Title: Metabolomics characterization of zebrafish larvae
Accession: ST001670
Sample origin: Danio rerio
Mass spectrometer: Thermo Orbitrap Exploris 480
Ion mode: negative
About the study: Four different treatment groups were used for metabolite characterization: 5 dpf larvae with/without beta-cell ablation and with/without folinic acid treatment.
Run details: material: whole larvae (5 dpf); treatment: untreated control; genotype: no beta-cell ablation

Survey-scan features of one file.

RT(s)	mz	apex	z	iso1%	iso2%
156	545.279	7.9e4	-	-	-
156	209.046	7.5e4	-	-	-
156	236.105	6.3e4	-	-	-
156	287.223	5.4e4	-	-	-
157	547.295	5.0e5	1	30	7
157	202.546	3.0e5	2	16	-
157	201.150	1.7e5	-	-	-
157	239.966	1.2e5	-	-	-
157	398.291	8.7e4	-	-	-
157	237.090	5.8e4	-	-	-
157	288.929	4.3e5	1	15	-
157	123.902	4.2e5	-	-	-
157	88.004	4.1e5	-	-	-
157	223.798	3.1e5	-	-	-
157	213.113	2.6e5	-	-	-
157	446.096	2.4e5	1	22	-
157	125.900	2.2e5	-	-	-
157	214.833	2.1e5	-	-	-
157	221.801	2.0e5	-	-	-
157	115.076	1.7e5	-	-	-
157	225.796	1.5e5	-	-	-
157	212.835	1.4e5	-	-	-
157	164.047	1.1e5	-	-	-
157	454.103	8.6e4	-	-	-
157	359.171	8.2e4	-	-	-
157	216.830	7.0e4	-	-	-
157	241.964	6.4e4	-	-	-
157	406.100	5.9e4	-	-	-
157	127.897	5.8e4	-	-	-
158	379.015	4.9e5	1	14	-
158	179.035	3.7e5	1	11	-
158	375.039	3.2e5	1	16	-
158	159.030	1.3e5	-	-	-
158	178.062	5.7e4	-	-	-
159	89.024	5.5e5	-	-	-
159	117.019	5.2e5	-	-	-
159	257.176	3.9e5	1	14	-
159	227.129	3.1e5	1	18	-
159	161.009	2.9e5	-	-	-
159	71.014	1.6e5	-	-	-
159	338.164	9.9e4	-	-	-
159	122.976	9.1e4	-	-	-
159	350.164	8.7e4	-	-	-
159	188.065	7.3e4	-	-	-
159	312.987	5.8e4	-	-	-
159	178.815	3.5e5	-	-	-
159	126.031	2.5e5	-	-	-
159	176.817	2.4e5	-	-	-
159	267.748	2.1e5	-	-	-
159	170.057	2.0e5	-	-	-
159	180.813	1.7e5	-	-	-
159	206.034	1.3e5	-	-	-
159	265.750	1.0e5	-	-	-
160	385.065	2.1e5	1	15	-
160	454.329	1.6e5	1	33	-
160	245.139	1.4e5	-	-	-
160	287.198	1.3e5	-	-	-
160	190.007	8.9e4	-	-	-
160	98.283	8.2e4	-	-	-
160	252.091	8.1e4	-	-	-
160	232.958	6.7e4	-	-	-
161	375.112	2.0e5	-	-	-
161	315.181	1.8e5	1	20	-
161	249.983	1.6e5	-	-	-
161	92.727	1.2e5	-	-	-
161	290.197	8.1e4	-	-	-
161	88.004	4.8e5	-	-	-
161	171.848	4.5e5	-	-	-
161	251.981	1.6e5	-	-	-
161	196.998	7.5e4	-	-	-
161	217.058	7.1e4	-	-	-
161	230.960	6.8e4	-	-	-
161	260.936	6.3e4	-	-	-
161	112.999	5.8e4	-	-	-
161	120.020	5.7e4	-	-	-
162	116.934	1.3e5	-	-	-
162	202.091	5.9e4	-	-	-
163	268.930	6.4e5	1	9	-
163	246.992	6.3e5	-	-	-
163	220.767	5.5e5	-	-	-
163	225.008	5.0e5	-	-	-
163	313.696	4.6e5	-	-	-
163	311.698	4.5e5	-	-	-
163	401.161	3.5e5	1	36	-
163	159.103	3.3e5	-	-	-
163	226.761	2.7e5	-	-	-
163	222.017	2.7e5	-	-	-
163	315.694	2.0e5	-	-	-
163	229.108	1.9e5	-	-	-
163	98.172	1.9e5	-	-	-
163	391.285	1.7e5	-	-	-
163	296.962	1.6e5	-	-	-
163	309.700	1.6e5	-	-	-
163	333.192	1.3e5	-	-	-
163	181.842	1.3e5	-	-	-
163	325.083	1.1e5	-	-	-
163	348.148	1.1e5	-	-	-
163	290.143	1.0e5	-	-	-
163	225.017	9.7e4	-	-	-
163	393.007	9.6e4	-	-	-
163	257.103	8.6e4	-	-	-
163	427.097	7.8e4	-	-	-
163	384.185	7.6e4	-	-	-
163	431.228	7.5e4	-	-	-
163	275.092	7.2e4	-	-	-
163	327.233	6.9e4	-	-	-
163	227.004	6.7e4	-	-	-
163	258.938	6.7e4	-	-	-
163	301.202	6.7e4	-	-	-
163	429.095	5.9e4	-	-	-
163	326.270	6.0e5	1	23	-
163	173.118	5.6e5	-	-	-
163	747.520	4.8e5	1	45	16
163	167.028	4.4e5	1	10	-
163	859.532	4.3e5	1	70	-
163	157.087	4.2e5	-	-	-
163	303.681	4.0e5	-	-	-
163	787.652	3.8e5	-	-	-
163	336.149	3.7e5	-	-	-
163	309.280	3.7e5	-	-	-
163	301.683	3.6e5	-	-	-
163	298.941	3.1e5	-	-	-
163	300.939	3.0e5	-	-	-
163	226.021	2.8e5	-	-	-
163	786.649	2.7e5	-	-	-
163	172.958	2.6e5	-	-	-
163	187.134	2.6e5	-	-	-
163	305.679	2.2e5	-	-	-
163	200.002	2.0e5	-	-	-
163	507.203	2.0e5	1	34	-
163	334.133	2.0e5	-	-	-
163	411.115	2.0e5	-	-	-
163	216.981	2.0e5	-	-	-
163	519.203	1.9e5	1	43	-
163	278.107	1.9e5	-	-	-
163	387.145	1.9e5	-	-	-
163	409.117	1.9e5	-	-	-
163	201.041	1.9e5	-	-	-
163	165.019	1.9e5	-	-	-
163	301.166	1.7e5	-	-	-
163	194.906	1.5e5	-	-	-
163	299.187	1.5e5	2	55	-
163	519.260	1.5e5	-	-	-
163	280.122	1.4e5	-	-	-
163	167.020	1.4e5	-	-	-
163	298.959	1.4e5	-	-	-
163	871.533	1.4e5	1	48	-
163	532.303	1.4e5	-	-	-
163	243.124	1.3e5	-	-	-
163	179.844	1.3e5	-	-	-
163	785.645	1.3e5	-	-	-
163	287.150	1.2e5	-	-	-
163	167.035	1.2e5	-	-	-
163	773.534	1.2e5	1	75	-
163	165.056	1.1e5	-	-	-
163	397.114	1.1e5	-	-	-
163	322.133	1.0e5	-	-	-
163	342.059	9.9e4	-	-	-
163	285.171	9.0e4	-	-	-
163	897.548	8.9e4	-	-	-
163	384.102	8.8e4	-	-	-
163	225.113	8.6e4	-	-	-
163	379.252	8.2e4	-	-	-
163	232.925	8.0e4	-	-	-
163	226.007	7.1e4	-	-	-
163	176.850	7.0e4	-	-	-
163	815.675	6.8e4	-	-	-
163	297.171	6.3e4	-	-	-
163	295.155	6.2e4	-	-	-
163	433.244	5.7e4	-	-	-
163	325.184	5.7e4	-	-	-
163	294.880	5.6e4	-	-	-
164	140.986	3.8e5	-	-	-
164	264.935	3.6e5	-	-	-
164	266.933	3.2e5	-	-	-
164	313.050	2.3e5	-	-	-
164	183.502	1.9e5	-	-	-
164	292.094	1.6e5	-	-	-
164	392.084	1.6e5	-	-	-
164	270.117	1.2e5	-	-	-
164	328.213	1.1e5	-	-	-
164	174.086	9.2e4	-	-	-
164	196.536	9.0e4	-	-	-
164	286.969	8.3e4	-	-	-
164	163.040	7.2e4	-	-	-
164	138.050	7.1e4	-	-	-
164	214.108	6.9e4	-	-	-
164	213.026	6.3e4	-	-	-
164	287.036	5.7e4	-	-	-
165	104.025	3.7e5	-	-	-
165	184.001	3.2e5	-	-	-
165	258.782	2.8e5	-	-	-
165	189.077	1.9e5	-	-	-
165	247.003	1.8e5	-	-	-
165	260.780	1.8e5	-	-	-
165	117.092	1.7e5	-	-	-
165	256.784	1.7e5	-	-	-
165	310.096	1.2e5	-	-	-
165	200.031	7.7e4	-	-	-
165	347.207	6.0e4	-	-	-
165	288.128	5.5e4	-	-	-
166	199.098	5.4e5	1	12	-
166	229.145	5.1e5	1	12	-
166	103.015	1.0e5	-	-	-
166	153.086	9.9e4	-	-	-
166	132.929	9.8e4	-	-	-
166	203.869	6.6e4	-	-	-
166	275.150	3.3e5	-	-	-
166	114.936	2.6e5	-	-	-
166	186.067	2.4e5	-	-	-
166	211.134	1.2e5	-	-	-
166	255.124	1.1e5	-	-	-
166	92.838	6.7e4	-	-	-
166	172.528	6.6e4	-	-	-
166	188.002	5.9e4	-	-	-
167	142.981	3.9e5	-	-	-
167	183.103	2.6e5	-	-	-
167	261.008	2.6e5	-	-	-
167	311.071	1.7e5	-	-	-
167	241.108	1.2e5	-	-	-
167	127.004	1.1e5	-	-	-
167	273.134	9.5e4	-	-	-
167	265.110	9.3e4	-	-	-
167	101.061	8.1e4	-	-	-
167	303.138	7.7e4	-	-	-
167	197.082	7.5e4	-	-	-
167	127.897	6.5e4	-	-	-
168	333.156	6.3e5	1	17	-
168	101.024	4.5e5	-	-	-
168	130.931	2.2e5	-	-	-
168	204.066	1.5e5	-	-	-
168	170.082	1.2e5	-	-	-
168	537.213	1.2e5	-	-	-
168	250.075	1.0e5	-	-	-
168	224.060	9.7e4	-	-	-
168	364.122	9.1e4	-	-	-
168	192.034	8.0e4	-	-	-
168	316.991	6.0e4	-	-	-
168	265.978	2.7e5	-	-	-
168	300.156	2.0e5	-	-	-
168	193.051	1.4e5	-	-	-
168	571.117	1.3e5	-	-	-
168	294.062	1.3e5	-	-	-
169	222.029	3.6e5	-	-	-
169	399.145	2.9e5	1	21	-
169	267.976	2.9e5	-	-	-
169	475.067	2.6e5	1	22	-
169	472.114	1.8e5	-	-	-
169	112.015	1.7e5	-	-	-
169	257.139	1.3e5	-	-	-
169	550.279	1.2e5	-	-	-
169	145.087	1.2e5	-	-	-
169	224.026	1.0e5	-	-	-
169	220.055	9.7e4	-	-	-
169	245.097	7.1e4	-	-	-
169	331.140	6.4e4	-	-	-
169	477.249	6.0e4	-	-	-
169	207.103	6.0e4	-	-	-
169	226.145	5.5e4	-	-	-
169	391.197	5.4e4	-	-	-
170	264.091	3.6e5	-	-	-
170	238.076	3.5e5	-	-	-
170	517.211	3.3e5	1	29	-
170	265.075	2.8e5	-	-	-
170	378.168	2.1e5	-	-	-
170	246.073	1.9e5	-	-	-
170	168.041	1.5e5	-	-	-
170	248.060	1.5e5	-	-	-
170	233.030	1.5e5	-	-	-
170	266.107	1.2e5	-	-	-
170	378.069	1.1e5	-	-	-
170	200.056	1.0e5	-	-	-
170	169.087	9.4e4	-	-	-
170	143.071	8.2e4	-	-	-
170	189.529	6.4e4	-	-	-
170	139.004	6.2e4	-	-	-
170	406.154	6.2e4	-	-	-
170	255.078	5.4e5	1	14	-
170	288.055	4.3e5	-	-	-
170	217.108	4.1e5	-	-	-
170	251.059	3.9e5	-	-	-
170	193.035	3.7e5	-	-	-
170	123.902	3.5e5	-	-	-
170	297.088	2.5e5	-	-	-
170	214.833	2.0e5	-	-	-
170	319.140	1.7e5	-	-	-
170	269.746	1.7e5	-	-	-
170	204.104	1.7e5	-	-	-
170	343.149	1.5e5	-	-	-
170	297.057	1.5e5	-	-	-
170	241.073	1.4e5	-	-	-
170	223.798	1.2e5	-	-	-
170	286.204	1.2e5	-	-	-
170	146.908	1.1e5	-	-	-
170	444.124	1.0e5	-	-	-
170	291.145	1.0e5	-	-	-
170	471.072	9.0e4	-	-	-
170	201.113	8.5e4	-	-	-
170	237.088	8.2e4	-	-	-
170	413.182	8.2e4	-	-	-
170	221.073	8.2e4	-	-	-
170	578.134	8.0e4	-	-	-
170	128.018	7.8e4	-	-	-
170	216.830	7.2e4	-	-	-
170	225.796	6.5e4	-	-	-
170	259.119	6.4e4	-	-	-
170	157.014	6.1e4	-	-	-
170	201.077	5.7e4	-	-	-
170	173.082	5.7e4	-	-	-
170	271.155	5.6e4	-	-	-
170	390.138	5.3e4	-	-	-
171	271.039	2.2e5	-	-	-
171	172.958	1.9e5	-	-	-
171	212.835	1.6e5	-	-	-
171	322.123	1.5e5	-	-	-
171	228.084	1.2e5	-	-	-
171	200.104	1.2e5	-	-	-
171	187.098	1.2e5	-	-	-
171	296.096	8.7e4	-	-	-
171	215.129	8.1e4	-	-	-
171	221.800	7.0e4	-	-	-
171	447.260	7.0e4	-	-	-
171	191.020	7.0e4	-	-	-
171	300.629	6.7e4	-	-	-
171	589.338	6.1e4	-	-	-
172	97.029	4.8e5	-	-	-
172	503.196	4.3e5	1	26	-
172	359.092	4.0e5	-	-	-
172	113.024	2.9e5	-	-	-
172	157.051	1.7e5	-	-	-
172	245.103	1.5e5	-	-	-
172	358.670	1.5e5	2	59	-
172	282.081	1.5e5	-	-	-
172	529.285	1.2e5	-	-	-
172	342.141	1.1e5	-	-	-
172	267.056	1.0e5	-	-	-
172	489.082	9.9e4	-	-	-
172	233.103	8.2e4	-	-	-
172	127.040	5.6e4	-	-	-
172	145.014	5.5e4	-	-	-
172	206.082	4.0e5	-	-	-
172	529.786	3.8e5	-	-	-
172	192.067	2.1e5	-	-	-
172	75.009	1.9e5	-	-	-
172	319.176	1.4e5	-	-	-
172	241.085	1.4e5	-	-	-
172	230.013	1.3e5	-	-	-
172	215.092	1.1e5	-	-	-
172	220.065	1.1e5	-	-	-
172	202.108	9.3e4	-	-	-
172	239.093	8.5e4	-	-	-
172	417.213	8.5e4	-	-	-
172	310.283	8.0e4	-	-	-
173	85.030	6.0e5	-	-	-
173	514.284	5.1e5	1	29	-
173	308.117	3.5e5	-	-	-
173	276.074	3.4e5	-	-	-
173	211.098	2.9e5	-	-	-
173	171.066	2.0e5	-	-	-
173	855.502	2.0e5	1	73	-
173	301.636	1.8e5	-	-	-
173	163.025	1.8e5	-	-	-
173	103.004	1.7e5	-	-	-
173	125.900	1.6e5	-	-	-
173	375.143	1.3e5	-	-	-
173	307.031	1.1e5	-	-	-
173	554.288	1.0e5	-	-	-
173	310.133	1.0e5	-	-	-
173	162.023	9.9e4	-	-	-
173	290.644	9.2e4	-	-	-
173	345.165	7.0e4	-	-	-
173	403.140	6.7e4	-	-	-
173	177.063	6.1e4	-	-	-
173	137.024	5.6e4	-	-	-
173	535.197	5.5e4	-	-	-
174	188.083	5.8e5	-	-	-
174	266.103	5.6e5	1	11	-
174	881.518	5.5e5	1	53	-
174	117.046	5.3e5	-	-	-
174	599.320	5.2e5	-	-	-
174	571.289	4.3e5	1	29	-
174	563.347	3.8e5	-	-	-
174	356.099	3.7e5	-	-	-
174	95.025	3.6e5	-	-	-
174	600.328	3.6e5	1	26	-
174	493.245	3.6e5	1	33	-
174	564.329	3.3e5	-	-	-
174	266.015	3.3e5	-	-	-
174	595.289	3.3e5	1	28	-
174	837.545	3.1e5	-	-	-
174	489.180	3.0e5	-	-	-
174	597.305	2.8e5	1	34	-
174	878.498	2.8e5	1	71	-
174	760.513	2.7e5	1	44	-
174	228.034	2.7e5	-	-	-
174	208.065	2.6e5	-	-	-
174	632.347	2.4e5	1	39	-
174	327.233	2.3e5	1	20	-
174	446.139	2.3e5	-	-	-
174	806.498	2.3e5	1	45	-
